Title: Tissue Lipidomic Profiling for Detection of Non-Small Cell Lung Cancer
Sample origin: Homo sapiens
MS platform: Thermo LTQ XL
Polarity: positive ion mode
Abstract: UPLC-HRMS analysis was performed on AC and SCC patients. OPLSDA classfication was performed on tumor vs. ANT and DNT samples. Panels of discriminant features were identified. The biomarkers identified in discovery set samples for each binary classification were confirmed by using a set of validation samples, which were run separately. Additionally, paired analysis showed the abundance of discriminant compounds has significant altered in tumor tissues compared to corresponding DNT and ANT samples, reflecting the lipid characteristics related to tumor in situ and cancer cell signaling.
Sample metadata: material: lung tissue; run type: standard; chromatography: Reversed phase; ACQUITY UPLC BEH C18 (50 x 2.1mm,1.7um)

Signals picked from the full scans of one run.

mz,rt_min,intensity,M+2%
921.8635,16.52,5.8e5,-
1067.8660,16.52,5.6e5,-
958.8814,16.52,4.0e5,-
984.8791,16.54,3.7e6,21
101.0966,16.54,9.3e5,-
932.8631,16.54,8.3e5,-
894.8477,16.56,7.5e5,-
920.8625,16.64,5.7e5,-
899.8035,16.64,4.2e5,-
1007.9706,16.76,5.2e5,-
908.8634,16.78,1.4e7,21
913.8187,16.78,7.5e6,21
929.7917,16.78,2.6e6,30
1012.9109,16.78,1.2e6,-
934.8788,16.78,1.0e6,-
939.8341,16.78,6.7e5,-
960.8945,16.78,6.6e5,-
607.5659,16.78,5.7e5,-
100.9837,16.78,5.1e5,-
1003.0143,16.78,5.1e5,-
118.0865,16.80,2.6e6,-
922.8791,16.85,8.2e5,23
948.8946,16.87,7.2e5,-
927.8345,16.87,4.7e5,-
953.8499,16.89,4.5e5,-
121.1267,16.91,5.0e5,-
862.8587,16.95,4.5e5,-
941.8504,16.99,1.1e6,20
962.9102,16.99,1.0e6,-
967.8653,16.99,5.5e5,-
988.9254,16.99,3.9e5,-
936.8947,17.01,1.8e6,30
121.1181,17.05,4.1e5,-
950.9100,17.09,7.9e5,-
955.8656,17.09,5.0e5,-
976.9256,17.11,5.2e5,-
122.1261,17.13,4.6e6,-
118.0865,17.16,2.8e6,-
991.9452,17.20,4.3e5,-
990.9414,17.20,4.2e5,-
964.9258,17.22,8.2e5,-
969.8819,17.22,4.0e5,-
118.0865,17.28,2.7e6,-
978.9416,17.30,4.2e5,-
121.1180,17.36,5.0e5,-
121.1270,17.42,5.4e5,-
992.9567,17.42,4.3e5,-
118.0865,17.43,2.7e6,-
102.1282,17.45,4.0e6,-
121.1270,17.53,5.4e5,-
101.0966,17.55,1.1e6,-
122.1259,17.59,4.8e6,-
122.1258,17.63,5.1e6,-
118.0865,17.67,3.1e6,-
103.1122,17.78,1.7e7,-
121.1180,17.78,4.6e5,-
205.0725,17.82,1.3e6,-
118.0865,17.86,2.9e6,-
